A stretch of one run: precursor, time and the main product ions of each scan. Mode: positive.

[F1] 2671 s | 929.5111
m/e:
286.981; 665.638; 647.390; 911.778; 844.622; 305.024; 287.924
Int.:
100.0; 10.4; 5.1; 3.7; 2.5; 2.3; 2.3

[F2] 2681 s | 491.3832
m/e:
473.515; 446.480; 474.454; 482.588; 449.404; 431.494; 435.432; 270.267; 463.726; 417.351
Int.:
100.0; 39.8; 32.9; 22.8; 10.0; 9.0; 8.3; 8.1; 6.8; 6.6

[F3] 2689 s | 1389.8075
m/e:
1371.927; 1330.041; 932.346; 845.321; 486.238; 1236.877; 1015.602; 1022.857; 503.329; 897.677
Int.:
100.0; 58.5; 35.8; 25.1; 24.2; 23.6; 22.4; 21.9; 21.1; 20.7

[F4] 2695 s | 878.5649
m/e:
287.009; 860.677; 536.610; 791.669; 861.707; 599.340; 819.631; 577.586; 818.491; 796.726
Int.:
100.0; 81.9; 44.7; 44.1; 31.9; 20.7; 19.8; 16.9; 15.7; 12.9

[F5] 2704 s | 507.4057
m/e:
489.519; 490.505; 253.031; 499.074; 409.286; 477.480; 463.354; 495.560; 325.190; 471.687
Int.:
100.0; 19.2; 14.6; 13.0; 8.4; 8.4; 5.0; 4.7; 4.6; 3.2

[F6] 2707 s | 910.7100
m/e:
650.634; 648.648; 649.724; 892.751; 893.578; 651.680; 850.706; 711.685; 282.973; 780.730
Int.:
100.0; 75.4; 39.2; 33.6; 33.1; 31.3; 26.5; 26.0; 23.1; 18.6

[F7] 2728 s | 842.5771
m/e:
500.477; 680.691; 518.525; 262.313; 824.776; 657.823; 741.738; 782.740; 655.783; 767.532
Int.:
100.0; 86.4; 82.8; 49.3; 45.8; 27.3; 19.3; 16.7; 16.4; 15.2

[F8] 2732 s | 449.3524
m/e:
149.023; 150.027; 151.027; 254.081; 234.852; 167.036; 281.215; 120.124; 384.926
Int.:
100.0; 74.7; 17.7; 5.7; 5.5; 5.2; 5.1; 4.9; 4.6

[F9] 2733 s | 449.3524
m/e:
141.081; 290.208; 291.180; 142.057; 309.207; 308.209; 289.129; 85.051; 99.082; 143.086
Int.:
100.0; 94.8; 88.4; 80.6; 58.5; 56.4; 42.7; 35.8; 26.2; 20.7

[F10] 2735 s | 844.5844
m/e:
659.757; 502.566; 788.609; 264.297; 520.626; 672.679; 682.616; 504.681; 785.660; 743.661
Int.:
100.0; 38.8; 33.0; 27.3; 26.5; 23.1; 17.7; 16.1; 15.7; 14.5

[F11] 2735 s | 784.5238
m/e:
184.073; 219.174; 220.177; 203.142; 599.499; 313.273; 347.181; 120.966; 260.164; 340.293
Int.:
100.0; 37.3; 17.4; 14.5; 9.6; 8.6; 6.8; 6.4; 6.0; 5.7

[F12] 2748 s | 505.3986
m/e:
487.505; 496.939; 279.352; 393.380; 464.771; 489.206; 337.250; 459.444; 477.662; 477.031
Int.:
100.0; 41.1; 18.7; 14.4; 12.3; 11.8; 11.2; 10.5; 10.0; 9.9

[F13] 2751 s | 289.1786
m/e:
271.240; 272.194; 229.123; 243.084; 273.286; 231.233; 187.139; 161.146; 248.265; 247.218
Int.:
100.0; 44.7; 29.8; 20.7; 20.5; 18.1; 17.4; 17.3; 14.4; 13.7

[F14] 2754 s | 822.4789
m/e:
623.596; 604.403; 484.283; 804.696; 460.271; 766.419; 459.468; 483.392; 763.573; 637.663
Int.:
100.0; 56.4; 24.0; 21.9; 21.6; 17.9; 17.7; 17.5; 13.0; 10.1

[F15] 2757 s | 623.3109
m/e:
606.210; 267.218; 322.010; 567.389; 604.456; 566.410
Int.:
100.0; 38.0; 26.4; 7.1; 3.2; 2.6

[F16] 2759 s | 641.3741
m/e:
517.524; 495.462; 624.505; 623.511; 194.944; 147.000; 583.526; 596.427; 605.496; 349.392
Int.:
100.0; 13.2; 6.5; 4.6; 3.8; 3.4; 2.9; 2.6; 2.5; 2.5

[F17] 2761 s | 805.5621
m/e:
588.397; 370.192; 241.122; 219.158; 220.234; 606.680
Int.:
100.0; 52.5; 8.4; 3.3; 2.8; 2.6

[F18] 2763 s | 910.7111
m/e:
650.604; 648.538; 649.542; 892.873; 692.097; 474.251; 651.627; 893.958; 851.703; 868.403
Int.:
100.0; 61.6; 60.0; 44.9; 44.0; 36.3; 34.4; 32.7; 27.0; 19.7

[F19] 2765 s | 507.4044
m/e:
271.050; 253.039; 98.935; 281.217; 489.253; 474.044; 358.144; 112.940; 261.914; 289.111
Int.:
100.0; 95.6; 89.3; 89.0; 85.8; 84.0; 83.9; 82.0; 74.6; 71.0

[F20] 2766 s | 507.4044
m/e:
489.483; 409.442; 490.523; 447.238; 448.408; 477.422; 450.178; 381.360; 252.258; 498.721
Int.:
100.0; 14.2; 11.0; 10.5; 9.6; 6.5; 6.3; 5.5; 5.0; 4.9

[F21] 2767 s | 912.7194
m/e:
286.881; 793.496; 652.635; 894.578; 632.344; 651.549; 649.640; 839.480; 825.640; 852.676
Int.:
100.0; 60.7; 60.5; 26.0; 24.2; 16.8; 16.7; 14.3; 11.1; 10.1

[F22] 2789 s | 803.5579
m/e:
184.073; 219.174; 220.178; 185.077; 221.182; 803.560; 642.432; 210.125; 241.981; 711.820
Int.:
100.0; 41.9; 34.7; 10.3; 7.0; 5.1; 3.3; 3.0; 2.8; 2.7

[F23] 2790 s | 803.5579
m/e:
219.091; 220.057; 786.660; 785.877; 221.145; 730.449; 784.756; 717.504; 184.033; 203.151
Int.:
100.0; 81.7; 47.1; 45.2; 17.5; 15.9; 9.8; 9.6; 7.6; 5.7

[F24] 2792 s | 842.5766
m/e:
741.548; 768.543; 657.700; 824.628; 262.225; 625.655; 643.732; 518.556; 767.675; 769.442
Int.:
100.0; 30.3; 29.8; 27.6; 26.5; 22.6; 22.6; 22.5; 19.7; 16.6

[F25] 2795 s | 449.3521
m/e:
291.174; 290.187; 141.059; 142.098; 289.158; 85.045; 309.193; 99.035; 143.065; 308.217
Int.:
100.0; 95.8; 77.1; 66.8; 47.2; 26.6; 23.4; 20.0; 16.7; 16.3

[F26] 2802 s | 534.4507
m/e:
516.549; 517.632; 504.588; 474.504; 479.385; 447.510; 475.395; 525.628; 272.307; 221.756
Int.:
100.0; 16.2; 10.3; 6.0; 5.5; 4.9; 3.6; 3.6; 3.4; 2.9

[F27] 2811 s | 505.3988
m/e:
487.352; 496.966; 217.050; 324.252; 421.108; 109.073; 122.995; 469.793; 488.131; 401.266
Int.:
100.0; 24.6; 13.1; 10.5; 9.5; 8.7; 8.5; 8.5; 7.0; 6.1

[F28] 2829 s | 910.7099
m/e:
650.605; 910.723; 651.608; 649.649; 282.971; 628.598; 893.548; 892.558; 284.050; 857.807
Int.:
100.0; 35.2; 32.3; 31.9; 31.4; 21.3; 20.4; 19.6; 12.9; 7.9

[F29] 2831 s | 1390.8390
m/e:
1157.970; 1372.969; 793.614; 1373.709; 782.482; 735.789; 1307.989
Int.:
100.0; 95.7; 92.6; 73.3; 56.5; 27.9; 14.6

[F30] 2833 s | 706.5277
m/e:
184.073; 185.077; 186.077; 125.000
Int.:
100.0; 21.9; 10.2; 2.2

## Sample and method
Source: Homo sapiens
Acquired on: LTQ Orbitrap Velos
Run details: treatment: MERS-CoV delta16 mutant infection; time: 3 hours; material: Calu-3 2B4 cells; method: lipidomics, positive mode
Data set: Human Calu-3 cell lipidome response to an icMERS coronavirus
